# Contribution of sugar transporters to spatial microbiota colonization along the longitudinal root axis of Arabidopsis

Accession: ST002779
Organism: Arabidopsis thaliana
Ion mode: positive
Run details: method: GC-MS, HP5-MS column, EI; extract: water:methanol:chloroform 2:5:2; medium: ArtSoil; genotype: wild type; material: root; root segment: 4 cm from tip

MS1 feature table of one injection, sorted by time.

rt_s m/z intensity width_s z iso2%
833 378.107 3.9e3 2 - -
833 171.014 2.7e3 2 - -
833 131.035 1.8e4 3 1 -
833 133.014 1.8e4 2 - -
833 129.072 1.6e4 2 - -
833 133.045 1.6e4 2 - -
833 285.060 1.5e4 2 1 -
833 67.018 1.4e4 2 1 -
833 231.088 1.3e4 2 - -
833 303.125 1.2e4 2 1 -
833 143.051 1.1e4 2 1 13
833 229.106 9.7e3 2 1 -
833 301.091 8.6e3 2 1 -
833 319.153 7.2e3 2 1 -
833 150.050 6.5e3 2 - -
833 437.170 5.4e3 2 1 21
833 215.064 5.2e3 2 1 -
833 99.027 4.4e3 2 - -
833 115.056 4.2e3 2 - -
833 331.116 4.0e3 2 1 -
833 141.038 3.8e3 2 - -
833 189.076 3.3e3 4 - -
833 111.009 3.3e3 2 - -
833 421.170 3.2e3 2 1 -
833 157.059 3.1e3 1 - -
833 366.146 3.0e3 2 1 -
833 201.058 2.7e3 2 - -
833 213.029 6.7e3 2 - -
833 207.033 6.2e3 3 - -
833 151.039 4.5e3 2 - -
833 219.076 4.1e3 3 - -
834 245.101 5.4e3 2 - -
834 105.033 6.7e3 2 - -
834 237.095 3.6e3 2 - -
837 130.065 3.3e3 7 - -
837 117.037 1.9e4 2 1 8
837 285.223 1.1e4 2 1 -
837 258.224 5.7e3 2 1 6
838 129.039 7.9e3 2 - -
838 204.098 5.1e3 3 - -
838 174.112 4.0e3 2 - -
838 160.112 2.6e3 2 - -
838 118.076 5.2e3 2 - -
838 209.131 2.4e3 2 - -
839 224.155 2.6e3 2 1 -
839 219.101 4.0e3 2 - -
839 232.099 2.7e3 2 - -
839 191.090 6.1e3 3 - -
839 117.071 1.2e4 2 - -
839 129.069 3.6e3 3 - -
839 189.077 3.1e3 3 - -
839 333.136 1.6e4 2 1 20
839 292.133 1.4e4 2 1 15
839 143.053 3.1e3 7 - -
839 231.114 2.7e3 3 - -
839 203.090 2.6e3 2 - -
841 219.078 2.9e3 4 - -
842 133.033 2.5e3 2 - -
842 218.088 4.2e3 3 - -
844 316.102 1.8e4 2 1 11
844 173.064 8.5e3 2 - -
844 89.041 7.5e3 2 - -
844 172.096 4.9e3 2 - -
844 73.124 3.6e3 4 - -
844 117.068 3.1e3 3 - -
844 133.037 2.8e3 1 - -
848 379.177 6.2e3 2 1 21
848 146.075 5.5e3 2 - -
848 134.045 2.5e3 2 - -
849 221.083 3.0e3 2 - -
849 207.036 2.6e3 2 - -
849 191.091 6.6e3 4 - -
849 116.054 2.7e3 2 - -
849 219.092 2.6e3 1 - -
849 89.042 2.0e4 2 1 11
849 231.088 1.6e4 2 - -
849 117.038 1.3e4 2 1 14
849 189.078 6.7e3 2 - -
849 101.041 6.6e3 2 - -
849 113.042 5.8e3 2 - -
849 232.090 5.7e3 2 - -
849 176.040 5.5e3 2 - -
849 172.095 4.2e3 2 - -
849 61.012 3.7e3 3 - -
849 156.062 3.5e3 2 - -
849 99.028 3.2e3 2 - -
849 272.112 3.2e3 2 - -
849 230.092 3.1e3 2 - -
849 258.088 3.1e3 2 - -
849 132.040 2.9e3 2 - -
849 422.147 2.6e3 2 1 -
850 133.056 1.2e4 2 - -
850 133.015 1.1e4 3 - -
850 143.053 9.5e3 2 1 -
850 103.056 7.2e3 3 - -
850 291.125 5.6e3 3 - -
850 130.052 5.0e3 2 - -
850 288.110 4.8e3 2 1 -
850 100.023 4.0e3 3 - -
850 72.039 3.5e3 2 - -
850 150.053 3.1e3 3 - -
850 134.043 2.8e3 2 - -
850 214.095 2.8e3 2 - -
850 264.109 4.1e3 2 - -
850 110.022 2.7e3 2 - -
850 361.168 3.6e3 2 - -
850 218.103 6.8e3 2 - -
852 127.025 3.1e3 1 - -
852 147.174 3.8e3 1 - -
853 129.071 1.1e4 4 - -
853 220.098 2.5e3 2 - -
854 243.122 8.5e3 2 1 -
854 257.101 8.1e3 2 1 14
854 218.106 7.8e3 2 - -
854 271.117 4.8e3 2 1 18
854 345.136 4.4e3 2 1 -
854 231.120 4.1e3 3 - -
854 205.104 3.7e3 3 - -
854 335.151 1.0e4 2 1 17
854 83.013 6.7e3 2 - -
854 219.095 5.1e3 4 - -
854 292.133 4.8e3 3 - -
854 347.150 4.3e3 2 - -
854 317.141 4.0e3 2 - -
854 163.095 3.3e3 3 - -
854 435.186 2.7e3 2 1 -
854 189.079 2.7e3 3 - -
854 203.090 2.6e3 6 - -
854 264.107 4.3e3 2 - -
856 219.095 4.1e3 2 - -
856 207.032 1.2e4 2 - -
856 281.050 1.1e4 2 1 21
856 295.101 1.0e4 2 1 20
856 355.069 3.1e3 2 1 35
856 296.101 2.9e3 2 - -
856 341.016 2.8e3 2 1 26
856 369.119 5.5e3 2 1 29
856 208.032 2.5e3 2 - -
856 73.124 4.8e3 3 - -
856 133.038 4.6e3 2 - -
856 189.077 2.7e3 3 - -
857 204.099 1.4e4 2 - -
857 191.091 8.9e3 2 - -
857 345.169 2.8e3 1 - -
858 129.058 1.7e4 2 - -
858 227.100 3.5e3 2 - -
858 213.084 1.2e4 2 1 -
858 130.065 6.0e3 3 - -
858 84.028 2.6e3 2 - -
861 271.117 8.9e3 1 1 -
861 333.170 7.7e3 2 1 -
861 78.024 6.9e3 121 - -
861 345.136 6.3e3 1 1 -
861 127.027 4.0e3 21 - -
861 155.058 3.3e3 2 - -
861 229.102 3.2e3 2 - -
861 451.215 2.9e3 2 - -
861 184.041 2.9e3 2 - -
861 193.091 2.7e3 1 - -
861 318.144 2.7e3 1 - -
861 344.136 2.5e3 2 - -
861 129.070 1.5e4 1 - -
861 169.068 1.4e4 1 - -
861 189.077 1.4e4 2 - -
861 243.120 1.2e4 2 - -
861 117.037 8.7e3 2 - -
861 133.014 8.1e3 2 - -
861 219.103 8.1e3 2 1 -
861 133.047 7.4e3 2 - -
861 319.151 7.4e3 2 - -
861 228.069 7.0e3 1 - -
861 143.053 6.7e3 2 1 -
861 467.211 6.6e3 2 1 26
861 331.158 6.5e3 1 - -
861 450.209 6.0e3 2 - -
861 203.090 5.8e3 1 - -
861 305.141 5.8e3 2 - -
861 192.091 5.8e3 2 - -
861 134.043 5.2e3 2 - -
861 172.080 5.0e3 1 - -
861 221.085 4.4e3 2 - -
861 257.100 4.3e3 2 - -
861 332.160 4.0e3 2 - -
861 435.185 3.8e3 2 1 -
861 232.095 3.7e3 2 - -
861 244.121 3.6e3 1 - -
861 81.034 3.6e3 2 - -
861 451.208 3.5e3 2 1 -
861 190.078 3.5e3 2 - -
861 347.147 3.4e3 2 1 -
861 170.073 3.3e3 2 - -
861 254.080 2.9e3 1 - -
861 259.114 2.8e3 2 - -
861 306.145 2.6e3 2 - -
861 226.052 2.6e3 2 - -
861 242.099 2.5e3 2 - -
861 233.100 2.4e3 2 - -
861 129.037 1.3e4 3 - -
861 101.039 2.7e3 3 - -
862 179.087 3.0e3 3 - -
